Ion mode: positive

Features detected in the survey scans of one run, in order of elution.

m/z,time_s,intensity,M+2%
114.973,239,8.1e0,-
186.955,239,3.6e1,-
141.958,240,2.9e1,-
597.177,240,1.7e1,-
128.952,240,5.0e1,-
158.002,240,1.3e1,-
141.955,242,2.9e1,-
227.165,242,9.1e0,-
664.066,243,6.5e1,-
665.070,243,5.7e1,-
1151.275,244,5.8e1,-
588.123,244,3.3e1,-
593.100,244,2.6e1,-
620.068,244,2.0e1,-
453.220,244,1.2e1,-
960.135,244,9.1e0,-
1294.179,245,5.0e1,-
436.008,245,4.6e1,-
481.970,245,2.0e1,-
293.065,246,3.1e1,-
361.039,246,3.0e1,-
699.097,246,2.3e1,-
115.969,247,8.1e0,-
448.097,247,5.9e1,-
151.038,248,3.7e1,-
757.198,248,2.3e1,-
618.053,249,5.6e1,-
619.069,249,4.2e1,-
592.095,249,2.3e1,-
567.505,249,1.8e1,-
618.060,250,5.6e1,-
1182.198,250,3.5e1,-
589.124,250,1.7e1,-
1129.312,250,2.3e1,-
620.064,250,1.7e1,-
1185.172,250,1.1e1,-
141.954,251,3.1e1,-
111.978,251,1.0e1,-
409.204,251,7.3e0,-
181.049,251,4.5e1,-
110.017,252,1.1e1,-
594.161,253,1.3e1,-
115.965,253,1.2e1,-
159.956,253,8.1e0,-
102.014,253,8.1e0,-
111.019,254,2.5e1,-
610.248,254,1.6e1,-
493.126,254,9.8e0,-
112.958,255,1.3e1,-
332.110,256,2.4e1,-
114.973,256,1.3e1,-
529.035,257,3.1e1,-
325.037,258,2.1e1,-
341.134,258,7.5e0,-
111.016,259,2.8e1,-
157.997,259,1.6e1,-
115.963,261,1.3e1,-
141.961,261,3.1e1,-
105.035,263,3.4e1,-
158.002,263,1.4e1,-
811.114,263,3.7e1,-
395.095,264,4.8e1,-
112.954,264,1.2e1,-
771.198,264,3.3e1,-
819.190,265,3.7e1,-
809.180,265,3.2e1,-
1302.250,265,6.5e1,-
840.119,265,3.2e1,-
340.045,265,2.5e1,-
637.089,265,8.1e0,-
219.095,266,2.8e1,-
724.085,266,1.1e1,-
169.978,267,1.1e1,-
112.013,267,1.1e1,-
579.171,268,4.4e1,-
155.032,268,8.7e0,-
156.971,269,1.2e1,-
110.013,269,1.2e1,-
248.967,269,1.1e1,-
100.506,269,9.1e0,-
737.073,270,2.0e1,-
593.141,270,1.7e1,-
111.982,270,1.5e1,-
483.243,270,5.5e1,-
112.958,270,1.9e1,-
114.971,270,1.2e1,-
235.179,270,1.1e1,-
596.166,272,4.5e1,-
699.145,272,1.1e1,-
115.967,272,1.4e1,-
279.172,273,6.2e1,-
128.950,273,5.0e1,-
169.977,273,1.0e1,-
143.963,274,9.1e0,-
186.957,274,4.4e1,-
757.194,274,3.6e1,-
611.168,274,2.1e1,-
788.219,276,3.1e1,-
581.143,277,2.0e1,-
112.017,277,1.6e1,-
577.152,278,2.1e1,-
596.152,279,2.3e1,-
521.195,279,3.9e1,-
137.060,280,3.0e1,-
141.956,280,3.4e1,-
787.211,281,5.7e1,-
788.202,281,2.4e1,-
609.176,281,2.2e1,-
789.182,281,1.1e1,-
289.988,281,3.2e1,-
344.257,281,1.1e1,-
165.053,282,4.3e1,-
659.176,282,7.1e0,-
145.929,282,1.7e1,-
595.168,283,4.6e1,-
423.134,283,9.1e0,-
450.103,284,5.2e1,-
100.507,284,1.3e1,-
143.957,284,9.1e0,-
625.167,285,2.4e1,-
159.964,286,1.5e1,-
321.061,287,3.9e1,-
110.017,287,1.4e1,-
154.986,287,1.0e1,-
100.508,288,1.1e1,-
112.013,289,1.8e1,-
595.157,289,4.5e1,-
207.063,289,3.0e1,-
130.965,290,5.7e1,-
577.154,290,3.0e1,-
503.188,290,9.6e0,-
375.004,290,4.2e1,-
854.125,291,5.6e1,-
856.134,291,3.5e1,-
428.069,291,2.6e1,-
840.142,291,1.6e1,-
807.668,291,8.2e0,-
817.204,292,1.2e1,-
479.086,292,9.1e0,-
794.171,292,4.9e1,-
813.166,292,2.4e1,-
826.119,293,3.3e1,-
870.158,293,1.1e1,-
787.201,293,8.1e0,-
413.061,293,2.7e1,-
578.145,294,1.3e1,-
385.127,294,4.5e1,-
677.161,294,2.2e1,-
463.122,294,1.2e1,-
709.099,295,1.5e1,-
169.974,295,1.5e1,-
114.969,296,1.6e1,-
111.982,296,1.4e1,-
319.041,296,8.1e0,-
117.931,296,8.1e0,-
433.081,297,1.5e1,-
495.135,298,2.3e1,-
568.158,298,1.2e1,-
182.187,299,3.9e1,-
186.954,299,3.5e1,-
347.066,299,2.5e1,-
141.955,300,3.2e1,-
156.961,300,1.1e1,-
111.017,301,4.9e1,-
577.150,301,4.8e1,-
114.969,301,1.3e1,-
100.505,301,1.1e1,-
141.960,301,4.0e1,-
546.096,301,1.1e1,-
145.933,302,2.0e1,-
237.114,302,1.6e1,-
570.327,302,8.6e0,-
569.308,303,2.6e1,-
331.080,303,2.2e1,-
655.182,303,5.8e1,-
110.015,303,1.7e1,-
115.965,303,1.5e1,-
595.161,304,3.1e1,-
128.950,304,5.8e1,-
610.183,304,2.1e1,-
130.966,305,6.0e1,-
112.015,305,2.2e1,-
447.181,307,1.4e1,-
569.182,308,4.2e1,-
594.262,308,2.3e1,-
415.284,309,9.1e0,-
186.954,309,3.7e1,-
802.233,310,3.8e1,-
156.957,310,8.2e0,-
182.957,310,8.0e0,-
159.965,311,9.1e0,-
158.002,311,1.7e1,-
145.927,311,1.6e1,-
477.279,312,2.6e1,-
433.106,312,2.4e1,-
186.953,313,3.7e1,-
169.974,313,1.7e1,-
110.017,313,1.3e1,-
331.089,313,1.0e1,-
495.293,313,9.1e0,-
452.008,314,2.2e1,-
655.162,314,1.8e1,-
351.065,314,1.1e1,-
209.149,314,3.9e1,-
105.034,315,2.1e1,-
100.507,315,1.7e1,-
141.961,315,3.3e1,-
893.148,315,8.1e0,-
892.176,316,2.4e1,-
143.958,316,1.1e1,-
451.995,317,9.6e0,-
792.591,317,9.1e0,-
331.079,318,6.4e1,-
1530.267,318,2.9e1,-
525.124,318,2.6e1,-
593.046,318,2.5e1,-
526.139,318,9.1e0,-
1008.214,318,1.6e1,-
1038.666,318,1.4e1,-
766.285,318,1.1e1,-
112.961,319,9.8e0,-
586.075,319,9.1e0,-
955.243,319,2.0e1,-
605.072,319,1.3e1,-
565.153,319,9.2e0,-
590.072,320,2.0e1,-
114.970,320,1.0e1,-
141.957,321,3.9e1,-
393.186,321,3.4e1,-
133.098,321,3.0e1,-
137.094,321,1.4e1,-
993.278,321,1.0e1,-
141.962,322,3.6e1,-
112.957,322,1.4e1,-
143.961,322,1.4e1,-
110.018,322,1.6e1,-
846.198,322,1.2e1,-
154.988,322,1.2e1,-
520.224,324,2.0e1,-
185.114,324,1.6e1,-
169.977,324,1.4e1,-
171.987,324,1.2e1,-
130.004,325,8.6e0,-
115.962,327,1.2e1,-
113.961,328,5.2e1,-
719.208,328,5.0e1,-
491.114,329,2.2e1,-
744.204,329,3.9e1,-
495.145,330,2.1e1,-
114.967,331,1.4e1,-
773.246,331,1.9e1,-
143.960,331,1.1e1,-
241.881,331,9.1e0,-
139.023,331,7.1e0,-
711.182,332,3.2e1,-
100.506,332,1.3e1,-
714.197,332,1.6e1,-
141.957,333,3.9e1,-
112.014,333,2.4e1,-
771.191,333,1.5e1,-
114.972,333,1.0e1,-
110.014,335,2.5e1,-
835.249,335,2.1e1,-
143.957,336,8.1e0,-
186.956,337,5.1e1,-
741.207,338,1.5e1,-
662.222,338,7.1e0,-
660.184,338,4.2e1,-
157.998,338,1.9e1,-
154.987,338,1.4e1,-
599.302,339,2.3e1,-
719.217,339,6.2e1,-
563.292,339,1.3e1,-
114.966,340,1.3e1,-
429.129,340,1.1e1,-
117.930,340,9.2e0,-
156.972,341,1.7e1,-
141.956,341,3.7e1,-
110.016,341,1.8e1,-
567.170,342,4.8e1,-
139.990,342,9.4e0,-
186.952,343,4.3e1,-
741.189,343,1.6e1,-
405.114,343,1.5e1,-
145.929,345,1.8e1,-
111.982,346,2.5e1,-
149.954,347,1.0e1,-
331.080,347,3.5e1,-
330.068,347,1.6e1,-
117.938,350,9.1e0,-
157.997,351,1.4e1,-
141.959,351,5.9e1,-
111.983,352,2.5e1,-
130.006,353,7.1e0,-
154.984,354,1.6e1,-
236.165,354,9.1e0,-
831.219,354,1.8e1,-
121.029,354,1.7e1,-
115.966,355,1.7e1,-
159.963,355,1.1e1,-
358.135,356,2.6e1,-
169.975,356,1.9e1,-
139.988,356,1.2e1,-
111.519,357,9.1e0,-
141.961,358,3.5e1,-
115.964,359,2.1e1,-
145.929,359,1.8e1,-
114.967,360,1.4e1,-
154.991,360,1.0e1,-
143.949,360,7.8e0,-
143.969,361,7.3e0,-
141.956,361,3.6e1,-
158.004,361,1.5e1,-
156.965,361,1.2e1,-
111.981,362,1.8e1,-
699.175,363,4.8e1,-
126.960,363,1.0e1,-
128.951,363,6.2e1,-
100.508,363,1.7e1,-
641.164,363,9.9e0,-
112.510,363,7.1e0,-
159.958,364,1.2e1,-
331.076,365,2.1e1,-
527.142,365,1.5e1,-
184.966,366,9.1e0,-
671.180,367,2.4e1,-
182.971,367,1.5e1,-
117.958,367,9.1e0,-
629.119,368,2.3e1,-
145.927,368,2.0e1,-
186.958,368,5.2e1,-
171.989,369,1.2e1,-
186.954,370,5.5e1,-
111.982,370,2.5e1,-
100.012,370,8.1e0,-
112.014,372,2.6e1,-
110.017,372,1.5e1,-
100.506,372,1.5e1,-
659.185,373,1.7e1,-
159.962,374,1.5e1,-
158.000,377,2.0e1,-
143.959,377,1.2e1,-
689.201,377,5.7e1,-
158.005,377,1.7e1,-
431.132,379,2.8e1,-
169.979,379,1.9e1,-
430.121,379,3.8e1,-
111.979,379,2.0e1,-
481.308,380,2.6e1,-
714.284,380,1.4e1,-
128.948,381,6.3e1,-
669.182,381,3.7e1,-
117.931,381,9.1e0,-
111.516,381,7.6e0,-
186.959,382,5.1e1,-
115.963,382,1.9e1,-
447.214,383,2.2e1,-
478.146,383,1.6e1,-
128.952,384,5.3e1,-
548.279,384,1.4e1,-
102.010,384,7.1e0,-
547.292,384,3.4e1,-
130.967,385,5.6e1,-
605.298,385,9.2e0,-
141.958,385,4.5e1,-
169.976,385,1.9e1,-
114.973,386,1.6e1,-
182.969,386,8.1e0,-
110.017,388,2.3e1,-
269.135,388,2.0e1,-
126.956,390,1.0e1,-
112.959,391,1.7e1,-
158.000,391,1.9e1,-
186.957,392,5.3e1,-
111.984,392,2.3e1,-
139.983,392,1.7e1,-
241.876,392,1.4e1,-
102.015,393,7.1e0,-
112.517,394,7.1e0,-
154.980,395,9.9e0,-
303.878,395,8.1e0,-
111.978,395,2.4e1,-
139.987,395,1.7e1,-
111.521,396,9.8e0,-
241.880,397,1.4e1,-
111.984,397,3.2e1,-
149.949,397,8.1e0,-
186.958,398,5.2e1,-
567.318,398,9.1e0,-
169.977,399,1.7e1,-
800.281,400,9.1e0,-
115.961,401,2.0e1,-
100.507,402,2.1e1,-
154.985,402,1.1e1,-
111.516,402,9.5e0,-
186.954,403,4.6e1,-
171.990,403,1.3e1,-
139.022,403,7.1e0,-
115.966,404,1.5e1,-
112.514,405,7.1e0,-
